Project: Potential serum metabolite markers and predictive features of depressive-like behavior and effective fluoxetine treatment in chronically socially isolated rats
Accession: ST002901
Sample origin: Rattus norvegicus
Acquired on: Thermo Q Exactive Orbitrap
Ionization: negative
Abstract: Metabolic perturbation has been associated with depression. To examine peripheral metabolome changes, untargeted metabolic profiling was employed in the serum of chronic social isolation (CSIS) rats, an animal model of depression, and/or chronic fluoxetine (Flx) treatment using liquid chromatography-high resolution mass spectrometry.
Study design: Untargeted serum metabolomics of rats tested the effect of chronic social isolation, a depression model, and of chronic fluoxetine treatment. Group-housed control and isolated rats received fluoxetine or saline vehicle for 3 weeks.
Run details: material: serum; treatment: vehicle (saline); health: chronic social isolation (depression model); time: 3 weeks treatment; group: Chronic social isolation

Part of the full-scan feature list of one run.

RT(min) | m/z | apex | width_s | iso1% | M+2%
28.93 | 116.9299 | 1.1e5 | 114 | - | -
28.93 | 83.0255 | 9.6e4 | 44 | - | -
28.93 | 218.8767 | 1.2e4 | 88 | - | -
28.93 | 88.9888 | 8.8e3 | 24 | - | -
28.99 | 89.0031 | 2.8e4 | 55 | - | -
29.05 | 89.0477 | 2.7e4 | 24 | - | -
29.10 | 90.0284 | 4.5e5 | 27 | - | -
29.10 | 216.8812 | 1.4e4 | 68 | - | -
29.16 | 89.0068 | 6.4e3 | 17 | - | -
29.22 | 289.9020 | 1.0e4 | 120 | - | -
29.27 | 66.0097 | 7.5e4 | 17 | - | -
29.39 | 83.0255 | 8.5e4 | 24 | - | -
29.44 | 66.0097 | 7.9e4 | 10 | - | -
29.50 | 92.0351 | 3.2e5 | 73 | - | -
29.56 | 89.0157 | 1.9e4 | 55 | - | -
29.62 | 66.0097 | 7.7e4 | 21 | - | -
29.62 | 115.9221 | 4.9e4 | 61 | - | -
29.73 | 89.0353 | 1.2e4 | 21 | - | -
29.79 | 75.0090 | 1.1e5 | 31 | - | -
29.79 | 134.8959 | 6.1e4 | 55 | - | -
29.79 | 115.9220 | 5.7e4 | 17 | - | -
29.79 | 73.9707 | 2.8e4 | 24 | - | -
29.79 | 89.0020 | 1.9e4 | 31 | - | -
29.91 | 121.9454 | 7.4e4 | 102 | - | -
29.91 | 162.8429 | 1.0e4 | 63 | - | -
29.96 | 89.0026 | 2.1e4 | 24 | - | -
30.02 | 92.9287 | 1.3e5 | 106 | - | -
30.08 | 91.0043 | 4.8e5 | 28 | - | -
30.08 | 116.9299 | 1.2e5 | 168 | - | -
30.08 | 83.0255 | 1.0e5 | 52 | - | -
30.13 | 119.9483 | 2.6e5 | 94 | - | -
30.13 | 94.9259 | 9.9e4 | 17 | - | -
30.13 | 138.0320 | 3.5e4 | 109 | - | -
30.19 | 75.0090 | 1.0e5 | 56 | - | -
30.37 | 89.0483 | 1.5e4 | 11 | - | -
30.43 | 89.0027 | 1.7e4 | 49 | - | -
30.49 | 115.9220 | 7.8e4 | 35 | - | -
30.54 | 144.9245 | 4.3e4 | 80 | - | -
30.60 | 90.0284 | 2.9e5 | 21 | - | -
30.60 | 150.8877 | 1.1e4 | 199 | - | -
30.66 | 92.9287 | 1.7e5 | 32 | - | -
30.66 | 120.9025 | 5.1e4 | 91 | - | -
30.66 | 152.8847 | 1.1e4 | 198 | - | -
30.72 | 89.0222 | 6.5e4 | 50 | - | -
30.78 | 89.0343 | 9.5e3 | 60 | - | -
30.90 | 134.8959 | 8.5e4 | 63 | - | -
30.96 | 89.0163 | 1.1e4 | 46 | - | -
31.13 | 91.0028 | 7.1e3 | 50 | - | -
31.19 | 137.0257 | 1.5e4 | 46 | - | -
31.25 | 91.0043 | 3.9e5 | 32 | - | -
31.25 | 87.0093 | 2.8e5 | 14 | - | -
31.25 | 86.0002 | 2.6e5 | 36 | - | -
31.25 | 134.8959 | 1.1e5 | 43 | - | -
31.25 | 83.0255 | 1.1e5 | 82 | - | -
31.25 | 144.9245 | 4.6e4 | 43 | - | -
31.25 | 89.0020 | 1.4e4 | 36 | - | -
31.31 | 96.0099 | 5.7e4 | 36 | 5 | -
31.43 | 91.0043 | 3.5e5 | 18 | - | -
31.43 | 115.9220 | 9.6e4 | 57 | - | -
31.43 | 75.0089 | 9.0e4 | 25 | - | -
31.43 | 89.0341 | 1.3e4 | 67 | - | -
31.49 | 125.9301 | 2.9e4 | 158 | - | -
31.55 | 87.0094 | 2.9e5 | 14 | - | -
31.67 | 92.0351 | 2.0e5 | 32 | - | -
31.67 | 89.0024 | 1.5e4 | 50 | - | -
31.67 | 89.0482 | 1.3e4 | 14 | - | -
31.73 | 91.0043 | 3.4e5 | 25 | - | -
31.73 | 86.0002 | 2.6e5 | 36 | - | -
31.73 | 66.0097 | 9.3e4 | 106 | - | -
31.73 | 121.9454 | 8.2e4 | 121 | - | -
31.73 | 120.9025 | 5.8e4 | 57 | - | -
31.73 | 138.0320 | 3.7e4 | 89 | 9 | -
31.96 | 89.0036 | 6.7e3 | 28 | - | -
32.02 | 86.0002 | 2.9e5 | 60 | - | -
32.02 | 75.0090 | 9.2e4 | 46 | - | -
32.08 | 137.0257 | 1.3e4 | 21 | - | -
32.20 | 92.0351 | 2.0e5 | 21 | - | -
32.26 | 66.0097 | 9.4e4 | 42 | - | -
32.32 | 87.0094 | 2.7e5 | 18 | - | -
32.38 | 134.8959 | 1.0e5 | 28 | - | -
32.50 | 92.0351 | 2.0e5 | 18 | - | -
32.50 | 61.9899 | 9.1e3 | 57 | - | -
32.56 | 121.9453 | 7.6e4 | 21 | - | -
32.79 | 92.0351 | 1.9e5 | 18 | - | -
32.79 | 83.0255 | 9.4e4 | 71 | - | -
32.85 | 121.9453 | 7.2e4 | 14 | - | -
